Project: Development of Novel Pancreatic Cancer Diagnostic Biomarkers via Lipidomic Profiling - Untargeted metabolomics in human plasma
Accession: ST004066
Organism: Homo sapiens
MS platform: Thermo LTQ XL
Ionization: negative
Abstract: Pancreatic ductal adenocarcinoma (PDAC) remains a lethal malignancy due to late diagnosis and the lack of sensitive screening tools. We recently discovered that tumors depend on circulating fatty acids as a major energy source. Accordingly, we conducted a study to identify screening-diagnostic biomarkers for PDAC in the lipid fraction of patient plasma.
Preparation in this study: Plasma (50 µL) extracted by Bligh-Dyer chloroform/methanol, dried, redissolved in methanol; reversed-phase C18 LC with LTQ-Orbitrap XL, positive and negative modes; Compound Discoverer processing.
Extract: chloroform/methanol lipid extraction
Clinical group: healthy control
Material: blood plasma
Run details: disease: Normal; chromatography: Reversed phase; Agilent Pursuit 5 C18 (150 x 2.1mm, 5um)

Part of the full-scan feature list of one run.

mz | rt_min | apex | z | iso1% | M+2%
91.0 | 0.03 | 7.2e5 | - | - | -
91.0 | 0.25 | 9.1e5 | - | - | -
187.1 | 0.43 | 5.1e4 | - | - | -
91.0 | 0.47 | 8.4e5 | - | - | -
157.0 | 0.47 | 5.9e4 | - | - | -
91.0 | 0.63 | 7.4e5 | - | - | -
141.0 | 0.63 | 1.9e5 | - | - | -
155.0 | 0.84 | 5.6e4 | - | - | -
162.8 | 1.03 | 9.3e5 | - | - | -
160.8 | 1.03 | 9.2e5 | - | - | -
197.8 | 1.03 | 8.8e5 | - | - | -
195.8 | 1.03 | 6.2e5 | - | - | -
81.0 | 1.03 | 4.7e5 | - | - | -
199.8 | 1.03 | 4.3e5 | - | - | -
164.9 | 1.03 | 2.9e5 | - | - | -
154.9 | 1.04 | 4.6e5 | - | - | -
94.9 | 1.07 | 1.4e6 | - | - | -
92.9 | 1.07 | 1.3e6 | - | - | -
150.9 | 1.07 | 1.2e6 | - | - | -
152.9 | 1.07 | 1.2e6 | - | - | -
268.8 | 1.07 | 9.5e5 | - | - | -
210.8 | 1.07 | 8.0e5 | - | - | -
208.8 | 1.07 | 6.0e5 | - | - | -
266.8 | 1.07 | 5.8e5 | - | - | -
270.8 | 1.07 | 5.8e5 | - | - | -
212.8 | 1.07 | 3.5e5 | - | - | -
215.0 | 1.07 | 3.7e6 | - | - | -
91.0 | 1.07 | 1.3e6 | - | - | -
217.0 | 1.09 | 1.2e6 | - | - | -
187.0 | 1.10 | 5.7e5 | - | - | -
278.8 | 1.10 | 2.6e5 | - | - | -
160.9 | 1.11 | 4.9e5 | - | - | -
220.9 | 1.11 | 3.5e5 | - | - | -
218.9 | 1.12 | 3.6e5 | - | - | -
103.0 | 1.13 | 2.2e6 | - | - | -
225.1 | 1.13 | 1.5e6 | - | - | -
105.0 | 1.13 | 7.6e5 | - | - | -
170.9 | 1.13 | 6.1e5 | - | - | -
228.9 | 1.13 | 4.8e5 | - | - | -
230.9 | 1.13 | 3.3e5 | - | - | -
296.9 | 1.14 | 2.7e5 | - | - | -
238.9 | 1.17 | 6.4e5 | - | - | -
179.1 | 1.19 | 1.7e6 | - | - | -
113.0 | 1.21 | 3.7e6 | - | - | -
181.0 | 1.21 | 7.3e5 | - | - | -
249.0 | 1.21 | 6.3e5 | - | - | -
306.9 | 1.21 | 3.1e5 | - | - | -
157.0 | 1.24 | 4.6e5 | - | - | -
89.0 | 1.26 | 4.5e5 | - | - | -
147.0 | 1.26 | 4.3e5 | - | - | -
94.9 | 1.30 | 8.5e5 | - | - | -
150.9 | 1.30 | 7.3e5 | - | - | -
152.9 | 1.30 | 6.8e5 | - | - | -
269.0 | 1.30 | 4.4e5 | - | - | -
210.8 | 1.30 | 4.3e5 | - | - | -
167.0 | 1.30 | 4.3e5 | - | - | -
266.8 | 1.30 | 3.2e5 | - | - | -
208.8 | 1.30 | 2.7e5 | - | - | -
160.8 | 1.34 | 1.3e6 | - | - | -
162.8 | 1.34 | 1.2e6 | - | - | -
197.8 | 1.34 | 8.9e5 | - | - | -
195.8 | 1.34 | 7.6e5 | - | - | -
129.1 | 1.34 | 6.6e5 | - | - | -
367.2 | 1.34 | 6.4e5 | - | - | -
199.8 | 1.34 | 4.2e5 | - | - | -
164.8 | 1.34 | 3.5e5 | - | - | -
171.1 | 1.37 | 1.7e5 | - | - | -
369.2 | 1.42 | 2.3e5 | - | - | -
336.2 | 1.43 | 1.4e5 | - | - | -
402.2 | 1.48 | 2.1e5 | - | - | -
242.2 | 1.56 | 7.4e5 | - | - | -
278.2 | 1.56 | 3.1e5 | - | - | -
257.8 | 1.56 | 1.7e5 | - | - | -
255.8 | 1.58 | 1.8e5 | - | - | -
294.2 | 1.61 | 1.8e5 | - | - | -
411.2 | 1.63 | 7.3e5 | - | - | -
412.2 | 1.64 | 1.1e6 | 1 | 20 | -
410.2 | 1.70 | 3.3e6 | - | - | -
374.2 | 1.70 | 4.9e5 | - | - | -
420.2 | 1.72 | 4.1e6 | 1 | 23 | -
91.0 | 1.72 | 1.5e6 | - | - | -
239.1 | 1.76 | 3.2e5 | - | - | -
154.9 | 1.83 | 1.4e5 | - | - | -
187.0 | 1.84 | 1.4e5 | - | - | -
164.9 | 1.85 | 1.8e5 | - | - | -
152.9 | 1.88 | 1.8e5 | - | - | -
150.9 | 1.88 | 1.8e5 | - | - | -
219.8 | 1.91 | 1.5e5 | - | - | -
293.2 | 2.02 | 4.9e6 | 1 | 17 | -
329.2 | 2.02 | 1.7e6 | 1 | 17 | -
91.0 | 2.02 | 1.2e6 | - | - | -
351.1 | 2.02 | 5.7e5 | - | - | -
331.1 | 2.02 | 5.4e5 | - | - | -
191.1 | 2.02 | 4.5e5 | - | - | -
361.2 | 2.02 | 2.5e5 | - | - | -
239.1 | 2.02 | 2.1e5 | - | - | -
353.1 | 2.02 | 1.7e5 | - | - | -
236.1 | 2.04 | 2.0e5 | - | - | -
255.8 | 2.12 | 2.5e5 | - | - | -
164.9 | 2.17 | 2.8e5 | - | - | -
257.8 | 2.17 | 2.6e5 | - | - | -
219.8 | 2.17 | 2.4e5 | - | - | -
105.0 | 2.17 | 1.8e5 | - | - | -
150.9 | 2.17 | 1.7e5 | - | - | -
152.9 | 2.17 | 1.6e5 | - | - | -
329.2 | 2.17 | 1.6e5 | - | - | -
221.8 | 2.17 | 1.5e5 | - | - | -
187.0 | 2.17 | 1.3e5 | - | - | -
154.9 | 2.17 | 1.2e5 | - | - | -
187.1 | 2.28 | 8.3e4 | - | - | -
91.0 | 2.36 | 9.2e5 | - | - | -
213.0 | 2.36 | 1.9e5 | - | - | -
170.9 | 2.36 | 1.6e5 | - | - | -
141.0 | 2.36 | 1.3e5 | - | - | -
232.9 | 2.36 | 8.1e4 | - | - | -
169.0 | 2.36 | 7.9e4 | - | - | -
89.0 | 2.37 | 8.4e4 | - | - | -
267.1 | 2.43 | 1.3e5 | - | - | -
119.9 | 2.44 | 5.6e4 | - | - | -
91.0 | 2.46 | 7.4e5 | - | - | -
97.0 | 2.50 | 4.7e4 | - | - | -
113.0 | 2.64 | 1.3e6 | - | - | -
91.0 | 2.64 | 9.4e5 | - | - | -
265.1 | 2.64 | 4.2e5 | - | - | -
175.0 | 2.64 | 3.4e5 | - | - | -
181.0 | 2.64 | 2.3e5 | - | - | -
242.9 | 2.64 | 1.2e5 | - | - | -
141.0 | 2.64 | 1.1e5 | - | - | -
238.9 | 2.64 | 1.0e5 | - | - | -
187.1 | 2.64 | 9.8e4 | - | - | -
233.2 | 2.65 | 2.0e5 | - | - | -
277.1 | 2.76 | 7.3e4 | - | - | -
215.2 | 2.80 | 1.1e5 | - | - | -
309.2 | 2.88 | 1.1e5 | - | - | -
91.0 | 2.89 | 5.6e5 | - | - | -
239.1 | 2.91 | 4.6e5 | - | - | -
311.2 | 2.91 | 2.2e5 | - | - | -
249.0 | 2.91 | 1.2e5 | - | - | -
159.0 | 2.91 | 9.2e4 | - | - | -
201.1 | 2.91 | 7.9e4 | - | - | -
243.1 | 2.92 | 1.0e5 | - | - | -
475.3 | 2.95 | 1.0e5 | - | - | -
391.3 | 3.09 | 5.9e6 | 1 | 26 | 3
427.3 | 3.09 | 1.5e6 | 1 | 24 | -
429.3 | 3.09 | 4.7e5 | 1 | 24 | -
91.0 | 3.09 | 4.6e5 | - | - | -
459.3 | 3.09 | 3.3e5 | - | - | -
449.3 | 3.09 | 2.1e5 | - | - | -
454.3 | 3.09 | 1.5e5 | - | - | -
241.2 | 3.19 | 1.0e5 | - | - | -
250.1 | 3.21 | 8.6e5 | 1 | 14 | -
325.2 | 3.21 | 2.8e5 | - | - | -
105.0 | 3.21 | 8.1e4 | - | - | -
164.9 | 3.21 | 7.4e4 | - | - | -
215.2 | 3.21 | 7.3e4 | - | - | -
293.2 | 3.22 | 3.0e5 | - | - | -
238.9 | 3.22 | 7.1e4 | - | - | -
170.9 | 3.22 | 6.9e4 | - | - | -
169.0 | 3.22 | 6.1e4 | - | - | -
229.2 | 3.26 | 1.2e5 | - | - | -
323.2 | 3.33 | 3.6e5 | - | - | -
313.1 | 3.33 | 2.6e5 | - | - | -
277.2 | 3.33 | 1.1e5 | - | - | -
315.1 | 3.33 | 9.3e4 | - | - | -
339.2 | 3.40 | 2.6e5 | - | - | -
337.2 | 3.40 | 8.8e4 | - | - | -
243.2 | 3.47 | 1.7e5 | - | - | -
257.2 | 3.49 | 1.8e5 | - | - | -
449.3 | 3.49 | 8.3e4 | - | - | -
512.3 | 3.53 | 2.6e5 | 1 | 24 | -
586.3 | 3.54 | 2.3e5 | 1 | 30 | -
498.3 | 3.54 | 1.5e5 | - | - | -
169.0 | 3.54 | 5.1e4 | - | - | -
562.3 | 3.58 | 6.2e4 | - | - | -
283.2 | 3.62 | 5.9e4 | - | - | -
145.1 | 3.62 | 5.1e4 | - | - | -
269.2 | 3.64 | 7.7e4 | - | - | -
538.3 | 3.65 | 3.0e5 | 1 | 29 | -
473.3 | 3.71 | 5.8e5 | 1 | 28 | -
297.2 | 3.71 | 1.0e5 | - | - | -
249.1 | 3.73 | 3.3e5 | - | - | -
612.3 | 3.78 | 2.8e5 | 1 | 30 | -
524.3 | 3.79 | 4.5e5 | 1 | 28 | -
588.3 | 3.79 | 2.3e5 | 1 | 29 | -
500.3 | 3.81 | 2.4e5 | - | - | -
271.2 | 3.82 | 2.2e5 | - | - | -
295.2 | 3.82 | 8.8e4 | - | - | -
564.3 | 3.83 | 1.1e6 | 1 | 28 | -
285.2 | 3.83 | 2.7e5 | - | - | -
554.3 | 3.84 | 8.6e4 | - | - | -
476.3 | 3.85 | 4.4e5 | 1 | 24 | -
379.2 | 3.93 | 2.6e5 | - | - | -
452.3 | 3.93 | 1.0e5 | - | - | -
369.2 | 3.93 | 9.6e4 | - | - | -
159.1 | 3.93 | 7.3e4 | - | - | -
311.3 | 3.93 | 6.9e4 | - | - | -
181.0 | 3.97 | 6.3e4 | - | - | -
325.3 | 3.98 | 6.2e4 | - | - | -
590.3 | 3.99 | 9.7e4 | - | - | -
566.3 | 4.00 | 6.8e4 | - | - | -
